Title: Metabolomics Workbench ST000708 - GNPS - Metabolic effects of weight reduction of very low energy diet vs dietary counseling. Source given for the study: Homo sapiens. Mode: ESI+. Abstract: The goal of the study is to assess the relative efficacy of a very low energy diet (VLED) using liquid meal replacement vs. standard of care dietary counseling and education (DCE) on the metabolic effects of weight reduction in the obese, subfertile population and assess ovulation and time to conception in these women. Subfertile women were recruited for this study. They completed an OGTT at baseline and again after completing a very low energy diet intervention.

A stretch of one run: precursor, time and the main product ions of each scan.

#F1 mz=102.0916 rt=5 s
-----
60.045/100.0
60.081/5.9
102.088/66.7
-----

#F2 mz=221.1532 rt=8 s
-----
82.998/17.4
100.974/32.3
101.005/6.1
101.011/25.7
102.966/20.4
105.068/5.1
109.098/9.4
137.056/28.2
137.094/31.7
139.060/14.2
143.056/48.0
161.028/31.8
161.093/25.5
161.108/11.5
162.011/15.3
179.046/8.1
185.101/4.1
191.076/4.2
193.110/8.4
203.080/21.5
203.111/7.2
221.149/100.0
-----

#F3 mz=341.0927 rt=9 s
-----
60.057/11.0
127.085/12.0
152.059/56.8
165.064/18.2
165.072/22.8
172.948/14.0
194.926/49.5
210.877/20.6
214.131/15.6
214.955/20.8
214.978/15.6
215.022/31.2
218.953/15.7
229.034/48.3
236.936/100.0
247.043/31.6
280.925/49.5
280.975/64.4
281.079/11.9
285.089/18.0
296.868/12.2
296.965/30.5
-----

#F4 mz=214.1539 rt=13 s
-----
77.035/4.8
84.082/3.6
85.037/11.8
113.029/46.9
113.053/4.8
127.080/27.0
140.993/3.2
155.074/38.0
158.019/3.2
172.099/3.3
172.137/8.7
197.090/4.7
197.120/100.0
197.144/6.3
-----

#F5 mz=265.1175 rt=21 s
-----
98.918/15.9
100.917/75.5
100.929/18.7
112.895/11.3
114.896/46.4
122.961/17.7
127.084/12.0
136.935/9.3
152.022/60.1
166.951/100.0
166.974/10.3
167.080/3.4
182.961/18.0
182.986/14.4
182.998/7.2
191.041/3.7
204.973/28.5
205.062/3.8
206.985/22.9
207.010/52.4
207.024/17.2
207.038/11.5
-----

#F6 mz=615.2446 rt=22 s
-----
112.895/33.6
136.940/23.4
138.936/15.4
218.961/15.9
236.918/22.4
270.821/23.0
276.898/19.9
286.970/42.5
292.887/17.4
294.874/25.2
315.138/14.8
316.916/25.5
318.924/23.4
332.894/13.1
334.895/19.7
434.846/29.9
450.800/15.2
450.986/15.2
516.870/29.8
517.016/13.6
597.242/24.2
615.236/100.0
-----

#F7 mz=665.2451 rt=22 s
-----
112.896/18.1
136.943/35.2
218.942/54.1
234.919/48.1
292.874/58.9
294.871/29.3
300.943/69.9
302.950/24.3
316.922/31.6
332.894/30.0
386.955/51.8
387.099/51.8
468.800/24.9
472.865/32.2
529.217/26.5
567.091/31.3
567.183/60.7
567.758/19.6
567.857/51.0
629.221/20.6
647.257/39.8
665.252/100.0
-----

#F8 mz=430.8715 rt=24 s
-----
136.940/85.6
234.917/100.0
332.895/84.9
430.872/20.2
-----

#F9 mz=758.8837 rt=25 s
-----
136.941/11.9
218.944/22.6
234.919/9.2
284.972/2.6
292.874/2.9
300.947/30.4
316.920/46.9
332.895/7.0
382.954/6.8
398.921/18.1
414.897/8.0
464.956/7.8
480.926/48.3
496.904/23.3
497.035/1.9
562.930/21.3
578.904/53.9
586.813/1.8
594.880/13.3
660.904/23.5
660.945/2.7
758.880/100.0
-----

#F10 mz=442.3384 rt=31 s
-----
59.054/11.9
115.074/4.9
117.087/9.6
175.136/21.0
233.177/10.4
389.310/5.4
425.312/100.0
442.340/94.6
-----

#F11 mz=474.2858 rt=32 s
-----
88.079/2.7
88.113/47.9
414.205/25.1
415.203/3.9
472.782/3.5
474.281/100.0
-----

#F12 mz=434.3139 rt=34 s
-----
59.063/8.5
119.087/14.7
120.090/9.3
121.088/3.5
135.080/8.5
136.083/3.7
137.084/3.8
281.137/2.7
282.143/4.1
283.138/7.0
283.161/2.7
374.244/5.1
376.267/3.1
404.166/2.3
417.219/74.0
434.312/100.0
-----

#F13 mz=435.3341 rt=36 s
-----
59.064/3.5
120.089/4.3
136.084/3.2
229.001/4.8
293.185/3.4
302.188/4.8
337.108/4.0
352.148/5.9
353.083/14.9
376.262/91.6
417.312/5.6
418.222/17.6
418.274/7.3
435.329/100.0
-----

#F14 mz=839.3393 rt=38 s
-----
425.141/19.2
453.169/100.0
463.368/12.1
464.368/15.6
-----

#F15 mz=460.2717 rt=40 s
-----
107.084/1.9
119.084/34.6
135.079/14.3
247.095/1.8
281.137/4.4
295.115/4.3
383.155/2.7
415.212/50.6
415.328/1.9
443.220/1.9
460.270/100.0
-----

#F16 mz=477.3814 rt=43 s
-----
88.111/0.8
102.128/23.7
282.244/2.0
300.260/0.8
376.256/0.8
417.147/2.5
477.380/100.0
-----

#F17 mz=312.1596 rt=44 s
-----
81.073/2.0
86.098/2.2
112.077/10.9
121.106/3.4
138.093/2.0
141.069/27.1
161.059/4.0
169.064/42.1
173.131/3.6
195.069/1.9
197.061/13.6
199.064/2.1
199.079/8.3
217.194/4.0
227.072/53.8
227.108/4.1
229.121/3.4
270.150/3.9
277.215/7.5
295.211/8.0
295.234/13.5
312.158/100.0
-----

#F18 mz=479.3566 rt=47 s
-----
88.113/12.7
308.200/4.5
314.994/0.9
341.189/3.8
356.073/2.9
358.938/1.0
358.966/1.4
392.234/3.0
419.134/2.1
419.204/2.6
419.221/4.3
421.133/2.1
462.204/9.9
462.241/1.1
479.356/100.0
-----

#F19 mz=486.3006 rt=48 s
-----
83.084/1.5
88.115/1.9
100.113/13.3
274.218/1.4
331.140/2.1
387.194/15.7
387.220/1.1
405.355/0.6
414.354/1.1
415.365/6.3
423.344/1.7
426.200/1.2
433.335/3.5
433.382/1.8
451.333/2.4
451.367/4.8
468.388/1.2
469.397/8.1
486.296/100.0
-----

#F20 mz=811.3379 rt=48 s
-----
425.149/100.0
425.179/17.1
750.977/22.8
751.229/9.5
-----

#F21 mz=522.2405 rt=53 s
-----
260.993/6.5
337.024/11.6
393.087/43.0
449.150/100.0
505.218/16.3
522.241/21.3
-----

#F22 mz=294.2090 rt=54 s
-----
57.076/8.2
137.063/3.2
146.069/4.9
161.096/73.2
165.055/16.0
174.010/10.8
175.117/14.4
179.103/7.3
193.099/3.8
203.103/22.3
203.133/5.2
210.118/3.9
219.137/4.0
221.118/100.0
235.166/6.3
238.139/4.2
277.129/6.0
277.184/31.4
277.212/7.6
277.230/3.0
277.248/6.8
294.209/63.1
-----

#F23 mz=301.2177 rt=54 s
-----
91.052/5.7
117.071/11.2
131.085/20.4
132.934/8.6
143.085/23.1
157.095/5.6
171.116/8.7
180.979/100.0
181.137/18.0
183.117/6.0
185.085/10.1
199.106/8.4
213.126/9.8
239.179/9.2
240.987/20.7
241.032/28.8
255.123/7.1
283.209/17.5
284.165/22.5
284.268/15.0
284.295/10.0
301.222/89.1
-----

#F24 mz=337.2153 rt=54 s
-----
84.079/3.4
98.982/5.0
127.087/4.2
156.921/11.8
182.101/3.4
212.137/3.6
216.857/5.5
216.942/8.3
216.954/7.4
216.977/7.4
236.138/2.9
254.154/18.0
256.963/6.0
277.146/22.9
302.222/10.9
337.212/100.0
-----

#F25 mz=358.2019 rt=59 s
-----
149.022/3.5
165.073/6.2
229.038/6.4
256.963/28.8
297.898/3.1
341.096/100.0
341.261/7.0
358.198/19.4
-----

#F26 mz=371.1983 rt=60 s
-----
59.064/49.1
83.055/5.0
101.062/6.9
111.040/3.8
129.056/17.8
135.076/3.8
147.065/14.0
175.013/53.4
211.206/4.8
231.070/4.2
241.067/3.8
267.008/4.0
268.261/82.3
268.292/6.7
269.145/5.4
292.880/12.7
311.029/4.4
315.136/90.4
315.163/7.3
354.350/5.2
355.079/10.9
371.203/100.0
-----

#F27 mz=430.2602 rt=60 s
-----
88.113/100.0
250.165/3.2
326.099/4.8
333.303/10.4
333.311/5.5
369.979/5.2
395.317/4.7
413.196/5.4
413.296/19.8
413.381/4.1
430.257/98.0
-----

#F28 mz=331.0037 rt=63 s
-----
91.055/45.1
92.059/26.3
98.985/33.4
149.024/68.5
150.026/41.1
150.052/4.8
176.994/8.2
205.083/11.7
206.089/25.4
240.073/3.0
252.996/22.7
254.989/7.5
270.919/5.6
287.060/8.2
313.149/5.2
314.149/100.0
314.215/5.2
331.003/27.1
-----

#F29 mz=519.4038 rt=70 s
-----
104.106/2.9
105.069/3.6
184.074/17.7
185.086/3.9
243.209/5.7
323.272/7.8
323.285/3.1
369.285/5.0
389.347/3.0
415.290/4.7
422.350/4.0
439.386/3.0
455.371/4.3
459.172/3.1
459.206/3.9
459.279/4.4
460.232/3.4
465.371/11.9
483.381/11.8
501.334/4.7
501.388/39.9
519.407/100.0
-----

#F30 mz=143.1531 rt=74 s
-----
55.055/1.1
59.062/13.6
59.072/5.1
60.046/6.1
60.054/1.2
69.071/1.2
84.017/1.8
84.083/12.5
97.064/2.0
100.956/2.0
101.108/24.2
101.949/1.0
102.015/1.5
102.091/15.8
143.154/100.0
-----

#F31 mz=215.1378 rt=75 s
-----
54.940/5.3
69.965/13.9
70.068/15.9
71.946/6.0
77.041/6.3
89.036/28.3
113.952/100.0
127.115/10.7
131.083/55.2
131.964/10.9
154.934/8.9
154.977/49.9
155.087/32.5
156.070/5.9
173.130/81.1
174.007/9.4
179.066/3.2
198.125/3.3
198.137/3.3
215.138/10.5
-----

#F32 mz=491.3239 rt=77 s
-----
71.072/0.7
104.108/2.8
163.158/3.8
166.060/2.0
166.069/1.5
184.074/14.6
437.333/1.6
437.354/1.6
473.365/8.3
474.286/2.6
491.328/100.0
-----

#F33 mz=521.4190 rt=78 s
-----
86.098/4.5
104.108/19.7
105.111/4.9
125.000/6.7
184.073/100.0
185.076/30.6
338.278/4.1
503.334/53.2
519.688/5.5
-----

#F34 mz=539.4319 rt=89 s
-----
189.164/3.0
223.171/5.3
343.259/10.0
379.283/9.7
391.136/3.2
391.354/16.8
393.373/3.5
405.368/3.7
457.403/5.5
467.386/8.7
468.398/3.6
485.403/10.1
486.404/4.1
503.411/46.6
504.414/17.6
521.419/100.0
522.427/24.6
539.430/62.0
-----

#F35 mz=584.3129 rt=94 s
-----
104.108/3.7
184.069/1.4
296.064/0.8
391.356/0.9
421.226/4.2
421.246/0.9
479.345/2.1
496.336/4.3
496.372/0.8
497.348/20.9
497.396/1.3
502.359/0.7
513.427/1.1
518.326/2.8
524.328/2.1
525.237/19.7
549.457/6.6
566.381/0.7
567.440/0.8
567.468/2.7
584.315/100.0
-----

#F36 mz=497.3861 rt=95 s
-----
86.098/4.1
104.108/21.2
105.111/6.4
125.000/7.8
184.073/100.0
185.076/33.3
314.279/5.6
479.335/54.2
495.760/4.6
-----

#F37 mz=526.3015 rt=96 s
-----
104.104/5.0
104.113/18.0
184.080/5.3
203.002/8.4
385.284/7.7
459.240/4.2
466.139/21.2
466.156/40.3
475.231/8.6
483.243/41.0
483.273/4.3
526.297/100.0
-----

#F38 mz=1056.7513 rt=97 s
-----
459.252/14.1
518.323/100.0
518.365/4.5
518.987/3.0
534.296/4.6
535.303/9.2
561.315/11.6
1013.635/8.5
1013.674/7.1
1056.758/68.8
-----

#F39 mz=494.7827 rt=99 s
-----
88.116/5.6
104.108/25.7
136.932/13.9
184.079/42.2
374.991/5.7
375.184/86.2
375.197/11.5
413.729/6.0
431.195/37.0
432.202/55.5
434.389/12.4
435.170/9.3
435.196/27.8
459.372/12.7
464.267/41.5
473.276/100.0
476.384/19.4
477.276/25.9
477.370/19.4
477.395/6.5
478.347/25.9
494.786/33.0
-----

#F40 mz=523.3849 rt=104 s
-----
86.097/3.6
104.108/19.5
105.110/5.1
125.000/5.9
184.073/100.0
185.076/27.4
340.294/5.2
505.349/54.0
521.695/4.5
-----

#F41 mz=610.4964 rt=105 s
-----
184.072/3.6
277.213/3.4
279.233/10.3
389.342/7.7
403.357/5.8
419.346/3.2
435.351/12.5
447.247/5.6
463.345/3.0
521.440/4.5
523.358/8.1
539.445/10.2
550.351/3.3
551.256/5.3
557.459/47.9
575.470/100.0
593.479/64.6
610.504/31.6
-----

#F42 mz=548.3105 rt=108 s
-----
86.099/0.9
104.109/2.2
125.000/0.7
162.954/2.1
184.071/10.3
273.168/0.6
323.272/0.8
324.285/3.1
327.280/0.7
327.307/0.7
401.209/1.4
407.318/1.4
487.316/0.6
488.306/1.6
489.237/18.2
513.340/1.0
530.364/2.7
530.403/0.6
531.347/0.9
548.313/100.0
-----

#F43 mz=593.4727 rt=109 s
-----
184.076/4.8
277.210/4.0
279.227/5.6
305.282/2.8
324.681/2.9
403.357/8.7
435.339/6.8
445.350/3.4
473.276/3.5
510.359/10.7
521.440/3.7
533.317/4.7
533.349/60.0
539.466/3.8
549.243/3.8
557.456/27.1
558.467/30.6
558.517/2.9
575.467/54.7
575.505/9.2
576.477/18.2
593.471/100.0
-----

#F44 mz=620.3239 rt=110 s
-----
104.107/3.9
162.942/2.0
184.072/22.5
319.191/0.7
321.202/1.8
321.220/1.4
445.192/0.9
445.220/2.2
457.204/7.5
501.222/4.7
504.281/6.1
504.300/1.1
559.378/0.9
560.198/0.7
560.291/11.6
560.380/2.7
585.439/0.9
618.315/1.0
620.327/100.0
-----

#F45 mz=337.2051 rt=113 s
-----
84.082/7.2
110.971/6.2
122.974/6.6
124.989/6.6
134.975/9.2
139.005/10.4
148.991/7.2
151.090/7.3
153.020/7.3
156.976/12.3
165.020/10.1
167.033/15.3
170.994/42.1
185.012/18.7
198.930/5.6
211.024/12.9
216.951/11.2
225.037/8.9
236.146/9.1
254.146/43.9
319.197/100.0
335.151/7.2
-----

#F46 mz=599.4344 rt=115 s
-----
319.195/100.0
492.343/4.6
599.443/95.9
-----

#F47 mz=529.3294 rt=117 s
-----
104.107/8.2
136.934/0.7
162.946/1.7
184.075/1.1
240.097/1.4
286.942/0.7
309.211/1.4
316.954/0.8
327.293/3.3
433.203/2.1
433.263/0.7
445.205/4.3
470.284/1.1
473.145/1.1
489.225/2.3
490.786/1.4
492.279/3.8
492.347/14.2
493.340/0.8
499.790/4.1
527.639/0.9
529.330/100.0
-----

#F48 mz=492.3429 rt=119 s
-----
86.100/2.7
195.141/2.6
215.168/3.2
223.171/2.2
229.009/2.1
251.051/6.5
251.204/16.3
307.111/6.7
363.172/25.5
404.362/3.4
419.238/15.3
433.149/4.2
433.275/8.9
436.159/4.2
436.191/3.2
439.357/7.6
457.375/6.8
475.198/4.8
475.296/16.6
475.348/3.5
475.380/13.8
492.343/100.0
-----

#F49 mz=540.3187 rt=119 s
-----
93.080/5.3
104.106/8.5
147.073/4.0
262.082/6.7
262.101/4.0
283.042/5.6
319.283/4.5
391.402/4.9
418.207/6.8
469.399/48.9
480.155/9.1
487.394/5.5
487.420/22.6
505.425/100.0
523.114/5.7
523.439/69.7
532.334/7.0
-----

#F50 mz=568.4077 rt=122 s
-----
184.074/11.2
492.347/5.3
510.356/100.0
568.411/16.2
-----

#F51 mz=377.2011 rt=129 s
-----
129.007/2.0
147.024/1.6
223.056/2.3
256.965/43.9
294.220/2.6
295.196/50.9
317.008/3.5
317.038/1.5
317.189/3.3
319.193/1.5
321.027/8.9
336.244/1.6
342.266/1.6
377.198/100.0
-----

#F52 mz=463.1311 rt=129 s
-----
167.054/10.8
207.031/38.5
207.045/14.4
223.068/89.1
266.992/25.5
281.050/100.0
281.081/11.2
297.082/20.2
341.022/21.6
342.020/28.9
355.067/38.9
355.089/20.5
371.092/14.0
371.122/9.7
417.373/13.7
427.367/10.4
428.312/13.8
430.093/53.2
445.116/27.0
445.371/37.6
446.116/31.8
446.132/25.3
-----

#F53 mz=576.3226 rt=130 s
-----
88.112/23.8
119.094/1.1
319.196/1.0
320.188/1.0
390.346/1.4
404.368/1.4
412.178/3.9
445.325/0.9
456.156/1.5
462.374/2.1
475.331/2.0
516.329/1.3
516.339/1.6
531.273/1.3
540.376/2.7
544.407/1.3
558.458/7.2
558.485/1.0
559.477/3.7
576.323/100.0
-----

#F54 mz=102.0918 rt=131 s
-----
60.048/100.0
60.084/6.4
102.093/61.7
-----

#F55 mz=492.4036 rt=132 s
-----
81.076/7.7
133.104/5.6
215.175/10.7
223.169/16.3
251.052/22.4
251.203/39.7
271.213/5.3
275.197/5.4
295.190/5.6
307.110/28.2
355.263/6.1
363.172/66.3
419.242/30.4
421.338/5.0
439.341/29.6
451.303/11.2
457.357/10.4
457.378/15.6
475.300/66.3
475.353/15.9
475.380/100.0
492.400/55.1
-----

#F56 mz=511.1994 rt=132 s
-----
86.100/1.5
104.107/7.6
105.112/4.5
184.074/40.3
185.074/8.0
455.096/2.3
455.141/39.8
455.170/2.3
493.337/11.4
493.361/8.5
511.205/100.0
-----

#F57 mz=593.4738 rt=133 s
-----
279.239/1.5
280.238/2.3
293.215/1.6
295.192/2.0
296.199/1.2
321.262/1.9
341.256/2.0
389.349/1.2
391.364/1.2
403.362/2.3
403.392/1.2
421.365/2.5
473.353/3.0
533.353/5.7
539.423/1.4
552.435/2.5
552.490/1.4
557.452/11.6
558.470/9.9
575.480/20.0
576.447/1.7
593.480/100.0
-----

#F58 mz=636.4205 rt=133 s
-----
184.073/30.4
574.419/2.1
576.415/2.8
619.210/2.9
636.425/100.0
-----

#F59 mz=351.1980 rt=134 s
-----
138.027/6.9
225.099/4.4
263.236/4.8
268.163/7.2
293.183/10.1
308.163/7.8
310.173/100.0
-----

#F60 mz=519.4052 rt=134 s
-----
181.080/2.1
239.161/7.9
240.159/1.6
262.984/1.1
295.196/1.8
301.198/1.2
303.223/3.3
305.269/0.6
314.274/3.7
331.303/1.9
345.280/2.6
369.265/0.7
459.180/0.7
459.205/5.9
459.253/4.4
460.250/6.6
460.271/1.5
483.401/3.8
501.395/13.1
502.383/8.5
519.403/100.0
-----

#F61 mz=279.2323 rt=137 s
-----
98.976/100.0
121.031/3.1
149.023/87.5
158.996/40.3
159.033/65.4
173.052/5.2
201.046/53.0
205.086/8.5
219.054/16.7
219.091/19.2
279.233/22.4
-----

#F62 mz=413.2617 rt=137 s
-----
100.112/4.0
176.136/7.1
184.070/3.7
210.145/5.9
265.208/6.6
295.196/100.0
301.138/20.4
312.170/10.7
312.189/11.9
313.200/4.8
313.211/7.1
321.194/4.8
330.171/7.3
353.160/7.6
353.207/12.7
353.239/31.0
355.219/26.0
396.222/16.1
396.344/10.7
-----

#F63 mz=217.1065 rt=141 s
-----
55.022/3.8
83.049/14.9
98.977/100.0
111.044/22.6
155.069/39.0
157.018/61.4
158.008/9.7
173.081/36.2
217.105/98.7
-----
